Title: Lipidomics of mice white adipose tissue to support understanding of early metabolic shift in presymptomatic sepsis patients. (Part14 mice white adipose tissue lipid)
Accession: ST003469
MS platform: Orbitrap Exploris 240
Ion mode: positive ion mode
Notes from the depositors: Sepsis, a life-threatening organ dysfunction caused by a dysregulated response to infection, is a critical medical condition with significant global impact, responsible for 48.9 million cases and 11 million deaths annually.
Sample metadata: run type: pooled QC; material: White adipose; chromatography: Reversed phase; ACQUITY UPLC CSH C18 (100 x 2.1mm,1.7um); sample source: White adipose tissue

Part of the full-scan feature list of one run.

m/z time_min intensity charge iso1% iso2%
1075.290 9.54 2.1e6 1 82 59
984.238 9.54 1.8e6 - - -
1150.303 9.54 1.2e6 - - -
819.635 9.54 8.3e5 - - -
874.343 9.55 5.2e6 1 83 57
682.542 9.55 2.8e6 1 47 -
839.211 9.55 2.1e6 - - -
1160.352 9.55 9.9e5 - - -
355.070 9.56 3.0e6 - - -
1074.287 9.56 1.4e6 - - -
772.582 9.56 1.2e6 - - -
850.554 9.56 1.2e6 - - -
731.542 9.56 9.2e5 - - -
1152.367 9.56 9.1e5 - - -
359.028 9.57 2.9e6 - - -
757.622 9.57 1.7e6 1 52 -
863.326 9.57 1.7e6 - - -
1159.850 9.57 1.6e6 1 55 -
771.576 9.57 1.5e6 - - -
909.231 9.57 1.5e6 - - -
910.227 9.57 1.4e6 - - -
859.305 9.57 1.3e6 - - -
399.770 9.57 1.3e6 2 65 -
1186.356 9.57 1.3e6 - - -
204.573 9.57 1.3e6 - - -
803.256 9.57 1.2e6 1 67 -
851.306 9.57 1.0e6 - - -
702.533 9.57 9.7e5 - - -
813.551 9.57 9.2e5 - - -
430.089 9.57 7.5e5 - - -
820.240 9.58 7.6e6 - - -
891.211 9.58 6.3e6 1 81 86
864.266 9.58 5.2e6 1 88 85
819.178 9.58 5.2e6 1 72 45
299.062 9.58 4.6e6 1 21 17
743.195 9.58 4.4e6 1 55 28
819.199 9.58 4.3e6 - - -
802.162 9.58 3.7e6 - - -
820.199 9.58 3.6e6 1 41 -
203.086 9.58 3.0e6 - - -
968.295 9.58 2.5e6 - - -
1151.861 9.58 1.6e6 1 87 -
841.207 9.58 1.6e6 - - -
445.120 9.58 1.4e6 - - -
971.296 9.58 1.4e6 - - -
919.559 9.58 1.1e6 1 60 -
205.072 9.58 8.9e5 - - -
285.010 9.58 8.8e5 - - -
798.595 9.58 8.8e5 - - -
504.108 9.58 8.3e5 - - -
944.539 9.58 7.7e5 - - -
204.817 9.58 7.6e5 - - -
765.599 9.58 7.5e5 - - -
1063.213 9.58 7.0e5 - - -
205.067 9.58 6.8e5 - - -
785.582 9.58 6.5e5 - - -
779.559 9.59 2.2e6 2 104 -
844.536 9.59 2.1e6 - - -
931.253 9.59 2.0e6 - - -
429.089 9.59 1.5e6 - - -
503.107 9.59 1.4e6 - - -
818.639 9.59 1.0e6 2 152 -
204.823 9.59 8.6e5 - - -
730.539 9.59 7.5e5 - - -
779.232 9.59 7.0e5 - - -
744.591 9.59 6.1e5 - - -
798.542 9.60 6.3e6 1 50 22
867.264 9.60 1.9e6 - - -
772.076 9.60 1.6e6 - - -
1185.855 9.60 1.6e6 - - -
360.028 9.60 1.3e6 - - -
415.037 9.60 1.2e6 - - -
844.294 9.60 1.1e6 - - -
834.679 9.60 1.0e6 - - -
758.222 9.60 9.1e5 - - -
308.026 9.60 8.1e5 - - -
446.121 9.60 7.7e5 - - -
357.067 9.60 7.6e5 - - -
227.453 9.60 7.4e5 - - -
982.311 9.61 6.6e6 1 79 70
954.282 9.61 5.2e6 1 88 100
801.161 9.61 4.1e6 - - -
764.598 9.61 4.1e6 - - -
911.222 9.61 1.8e6 - - -
783.068 9.61 1.6e6 - - -
845.292 9.61 1.6e6 - - -
908.241 9.61 1.6e6 - - -
832.292 9.61 1.6e6 1 58 -
203.081 9.61 1.5e6 - - -
356.071 9.61 1.1e6 - - -
822.175 9.61 1.1e6 - - -
1151.365 9.61 1.1e6 - - -
1064.212 9.61 8.8e5 - - -
987.544 9.61 8.1e5 - - -
742.195 9.62 6.1e6 - - -
760.676 9.62 5.5e6 1 42 -
760.657 9.62 4.8e6 - - -
861.330 9.62 4.5e6 1 74 -
803.163 9.62 3.2e6 1 61 -
969.299 9.62 2.2e6 1 78 -
760.702 9.62 2.0e6 - - -
821.379 9.62 1.7e6 - - -
1100.267 9.62 1.6e6 - - -
840.209 9.62 1.4e6 - - -
268.978 9.62 1.3e6 - - -
912.527 9.62 9.8e5 - - -
864.319 9.62 9.4e5 - - -
227.449 9.62 8.3e5 - - -
703.468 9.62 6.1e5 - - -
877.341 9.63 1.8e6 1 58 -
833.673 9.63 1.8e6 - - -
703.214 9.63 1.6e6 - - -
744.259 9.63 1.2e6 - - -
868.265 9.63 1.2e6 - - -
628.494 9.63 1.1e6 - - -
931.201 9.64 1.5e6 1 94 -
1049.200 9.64 1.3e6 - - -
281.051 9.64 8.2e5 - - -
934.202 9.64 7.9e5 - - -
746.259 9.64 7.0e5 - - -
750.542 9.64 6.4e5 - - -
449.435 9.64 6.2e5 - - -
614.180 9.65 3.4e6 1 38 -
986.309 9.65 1.7e6 - - -
947.181 9.65 1.4e6 1 88 93
983.244 9.65 9.4e5 - - -
965.230 9.65 8.1e5 - - -
876.182 9.65 7.2e5 - - -
783.638 9.65 6.9e5 - - -
1004.257 9.66 2.3e6 - - -
1056.330 9.66 1.3e6 - - -
845.540 9.66 8.2e5 - - -
1063.216 9.66 6.3e5 - - -
1000.268 9.68 7.1e6 1 98 94
632.525 9.68 7.5e5 - - -
1047.202 9.69 3.6e6 - - -
937.307 9.69 2.7e6 1 75 49
1029.172 9.69 2.4e6 1 85 67
966.232 9.69 6.8e5 - - -
936.306 9.70 2.8e6 - - -
1101.267 9.70 1.6e6 1 105 81
1057.330 9.70 1.5e6 1 90 53
556.530 9.70 9.3e5 - - -
1028.297 9.70 6.6e5 1 89 -
1028.173 9.71 2.3e6 - - -
875.182 9.71 8.9e5 - - -
1032.172 9.73 7.7e5 - - -
1072.232 9.75 1.2e6 1 88 -
1030.293 9.75 7.4e5 1 60 -
769.557 9.75 7.1e5 - - -
1132.201 9.76 3.4e6 1 104 -
611.609 9.78 2.7e6 1 45 -
582.509 9.79 2.3e6 1 42 13
768.554 9.79 1.3e6 - - -
1136.196 9.79 1.1e6 1 48 23
576.475 9.79 8.2e5 - - -
560.502 9.80 4.2e6 1 34 8
1160.232 9.80 3.7e6 1 106 104
587.465 9.80 1.3e6 1 45 -
603.439 9.80 1.3e6 1 47 -
1146.216 9.80 1.2e6 1 106 99
1005.255 9.80 1.1e6 - - -
794.606 9.80 9.2e5 - - -
1179.188 9.80 6.7e5 1 97 79
520.509 9.81 7.0e6 1 38 -
726.542 9.81 1.3e6 1 47 -
1134.199 9.82 3.7e6 1 58 -
952.302 9.82 1.1e6 1 69 88
1131.187 9.82 6.3e5 - - -
928.267 9.83 4.9e6 1 44 20
791.562 9.83 1.1e6 - - -
908.248 9.83 1.1e6 - - -
810.521 9.84 8.1e5 - - -
832.582 9.85 4.1e6 1 58 19
808.584 9.85 2.4e6 - - -
814.613 9.85 9.6e5 - - -
1085.236 9.85 6.2e5 - - -
790.560 9.86 2.5e6 - - -
980.334 9.86 8.5e5 1 89 -
770.606 9.86 6.8e5 - - -
863.254 9.87 1.2e6 - - -
848.557 9.87 9.8e5 - - -
809.586 9.88 1.1e6 - - -
907.242 9.88 1.0e6 - - -
966.318 9.88 9.0e5 1 73 -
1197.219 9.88 8.2e5 1 65 -
1164.135 9.88 7.6e5 1 99 99
900.184 9.89 6.5e6 1 30 10
918.115 9.89 3.8e6 1 53 -
901.134 9.89 3.5e6 1 63 -
880.160 9.89 2.2e6 1 67 25
896.069 9.89 1.2e6 - - -
1194.221 9.89 1.1e6 1 98 -
909.201 9.89 8.8e5 - - -
896.300 9.90 1.1e6 - - -
203.081 9.90 9.2e5 - - -
928.212 9.90 8.1e5 - - -
877.160 9.93 5.1e6 - - -
878.160 9.93 5.0e6 1 84 -
900.141 9.93 3.5e6 - - -
899.139 9.93 3.4e6 - - -
903.139 9.93 1.3e6 1 40 -
854.248 9.93 9.4e5 1 38 -
915.116 9.94 8.2e6 1 83 86
1196.219 9.94 1.1e6 - - -
1067.134 9.94 7.0e5 1 68 -
910.208 9.95 1.0e6 - - -
908.197 9.95 9.8e5 - - -
224.128 9.95 9.6e5 - - -
864.251 9.95 8.9e5 - - -
920.111 9.95 8.9e5 1 52 -
836.616 9.96 4.1e6 1 56 18
920.202 9.96 3.2e6 1 80 -
862.252 9.96 1.6e6 - - -
594.243 9.96 7.5e5 - - -
912.215 9.96 7.4e5 - - -
1073.235 9.97 2.9e6 - - -
1075.230 9.97 1.7e6 - - -
879.287 9.97 6.7e5 - - -
878.286 9.97 6.4e5 - - -
815.214 10.00 4.8e6 - - -
816.214 10.00 4.1e6 1 80 38
1074.232 10.00 2.7e6 - - -
1086.247 10.00 1.6e6 1 86 80
1065.134 10.00 6.3e5 1 98 -
1072.233 10.01 3.2e6 - - -
1076.230 10.01 1.0e6 1 49 24
610.541 10.01 6.5e5 1 48 -
1100.266 10.02 3.2e6 1 99 98
582.509 10.04 6.5e6 1 42 10
587.465 10.05 3.5e6 1 46 9
603.439 10.05 2.2e6 1 43 13
894.298 10.09 7.3e5 - - -
879.242 10.10 8.8e5 1 71 30
1023.175 10.10 6.6e5 - - -
1008.204 10.10 6.4e5 1 96 65
936.306 10.11 1.8e6 1 82 77
878.241 10.11 8.6e5 - - -
1025.176 10.11 6.1e5 1 57 57
1003.248 10.12 5.6e6 1 90 54
1058.311 10.12 3.5e6 1 99 90
1031.279 10.12 3.3e6 1 99 56
760.238 10.13 5.3e6 1 70 59
1002.247 10.17 6.1e6 - - -
1030.280 10.17 3.8e6 - - -
750.543 10.17 1.4e6 - - -
1046.291 10.17 1.2e6 1 61 35
955.288 10.18 6.6e5 - - -
1077.290 10.18 6.2e5 - - -
1026.284 10.21 6.4e6 - - -
1075.296 10.21 1.1e6 1 98 -
1074.296 10.21 1.0e6 - - -
971.205 10.21 9.2e5 - - -
1001.266 10.21 8.5e5 - - -
751.548 10.21 6.9e5 - - -
768.555 10.21 6.4e5 1 49 -
1005.166 10.22 7.2e6 1 87 82
1040.300 10.22 7.0e6 1 93 86
1027.285 10.22 7.0e6 1 89 53
991.183 10.22 2.7e6 1 66 34
794.607 10.22 2.2e6 - - -
990.189 10.22 2.1e6 - - -
748.586 10.22 1.3e6 1 42 -
989.183 10.22 1.2e6 - - -
998.249 10.22 7.2e5 1 89 -
412.778 10.22 6.4e5 - - -
967.211 10.23 2.8e6 1 92 81
726.542 10.23 1.1e6 1 46 -
1011.251 10.24 1.5e6 - - -
1010.251 10.24 1.4e6 - - -
1000.257 10.24 9.8e5 - - -
1194.219 10.24 6.2e5 - - -
875.181 10.25 7.0e5 1 79 -
805.575 10.25 6.6e5 2 77 -
795.608 10.26 1.2e6 1 46 -
859.690 10.26 9.0e5 1 57 -
824.557 10.27 2.9e6 1 50 22
870.553 10.29 1.1e6 - - -
844.652 10.29 7.1e5 1 72 -
688.527 10.30 1.1e6 - - -
787.527 10.31 9.4e5 - - -
660.548 10.32 6.9e5 - - -
1050.202 10.33 4.6e6 1 44 -
1399.074 10.33 6.5e5 1 77 -
663.496 10.34 2.3e6 1 51 14
679.471 10.34 1.8e6 - - -
812.616 10.36 8.0e6 1 53 17
1072.234 10.37 6.4e6 1 99 98
728.229 10.37 6.3e6 1 69 50
636.556 10.37 5.4e6 1 40 9
658.541 10.37 5.3e6 1 49 -
1203.971 10.37 4.1e6 1 78 37
311.258 10.37 1.1e6 - - -
1070.219 10.37 7.7e5 1 101 -
1086.250 10.38 2.6e6 1 94 108
650.572 10.38 2.5e6 1 64 -
591.499 10.38 1.9e6 1 53 11
337.274 10.38 1.1e6 1 26 -
1066.134 10.38 9.1e5 1 92 72
1065.133 10.38 7.9e5 - - -
722.529 10.39 7.5e5 1 62 -
573.487 10.41 2.2e6 1 37 -
763.236 10.42 8.8e5 - - -
1146.215 10.42 6.8e5 - - -
802.284 10.43 3.8e6 - - -
803.286 10.43 3.5e6 1 69 31
708.512 10.43 1.8e6 - - -
1133.200 10.43 1.8e6 1 85 60
954.281 10.43 1.4e6 1 90 107
1149.306 10.43 9.0e5 1 113 -
816.299 10.43 8.8e5 - - -
1108.168 10.44 3.4e6 1 53 -
1132.202 10.44 1.3e6 - - -
968.300 10.44 1.0e6 1 77 -
817.300 10.44 8.1e5 - - -
1104.171 10.45 7.3e6 1 96 105
855.150 10.45 3.8e6 - - -
877.267 10.45 3.6e6 1 81 52
1164.229 10.45 2.6e6 1 56 27
891.282 10.45 1.8e6 - - -
762.236 10.45 1.5e6 - - -
931.202 10.45 1.0e6 1 66 -
890.282 10.46 1.8e6 - - -
1160.232 10.47 5.6e6 1 104 108
1107.169 10.47 5.3e6 - - -
891.213 10.47 1.4e6 - - -
238.099 10.47 9.9e5 - - -
876.267 10.48 4.7e6 - - -
857.147 10.48 4.0e6 1 43 -
856.149 10.48 3.5e6 - - -
746.260 10.48 1.6e6 - - -
801.162 10.48 1.6e6 - - -
929.251 10.48 1.6e6 - - -
654.509 10.48 1.3e6 - - -
841.173 10.48 1.3e6 - - -
970.297 10.48 8.8e5 - - -
982.313 10.49 3.7e6 1 85 64
430.090 10.50 1.3e6 - - -
1000.462 10.51 3.9e6 - - -
744.260 10.51 3.3e6 1 73 -
861.236 10.51 2.7e6 - - -
1024.215 10.53 3.2e6 - - -
1050.302 10.53 2.2e6 - - -
227.022 10.53 1.9e6 - - -
839.173 10.53 1.6e6 - - -
371.101 10.54 5.5e6 1 31 -
203.086 10.55 7.7e6 - - -
285.010 10.55 5.3e6 - - -
1007.286 10.55 4.2e6 - - -
308.026 10.55 2.9e6 - - -
281.051 10.55 2.7e6 - - -
357.067 10.55 2.2e6 - - -
1023.215 10.56 5.1e6 - - -
503.107 10.56 2.3e6 - - -
223.064 10.56 1.9e6 - - -
283.031 10.56 1.7e6 - - -
1000.111 10.57 5.6e6 1 61 -
249.826 10.57 2.6e6 - - -
227.452 10.57 2.1e6 - - -
1039.315 10.58 7.4e6 - - -
1025.301 10.58 6.7e6 - - -
1024.305 10.58 5.9e6 - - -
429.089 10.58 4.4e6 1 45 -
1014.305 10.58 3.6e6 1 55 -
225.043 10.58 3.5e6 - - -
249.576 10.58 3.4e6 - - -
445.120 10.58 3.2e6 - - -
1000.502 10.58 2.8e6 - - -
415.037 10.58 2.5e6 - - -
250.076 10.58 2.5e6 - - -
860.236 10.58 2.4e6 - - -
1051.300 10.58 2.2e6 - - -
249.818 10.58 2.0e6 - - -
250.318 10.58 1.4e6 - - -
268.978 10.59 7.7e6 - - -
1001.397 10.59 5.4e6 - - -
361.025 10.59 2.6e6 - - -
1007.233 10.59 2.5e6 - - -
249.568 10.59 1.9e6 - - -
999.465 10.60 5.8e6 1 91 50
250.325 10.60 2.0e6 - - -
1022.217 10.61 7.8e6 - - -
356.070 10.61 3.9e6 - - -
983.264 10.61 3.4e6 - - -
718.574 10.61 2.5e6 - - -
446.120 10.61 1.6e6 - - -
1044.334 10.62 4.8e6 1 70 -
736.499 10.62 2.1e6 - - -
1061.347 10.62 1.6e6 - - -
554.176 10.62 1.2e6 - - -
664.457 10.63 7.9e6 1 34 -
775.604 10.63 2.2e6 - - -
341.018 10.63 1.9e6 - - -
1013.305 10.64 4.0e6 - - -
614.484 10.64 1.4e6 - - -
708.512 10.65 8.1e6 1 47 13
1012.304 10.65 3.4e6 - - -
790.536 10.65 2.0e6 - - -
1015.306 10.65 1.7e6 - - -
629.196 10.65 1.1e6 - - -
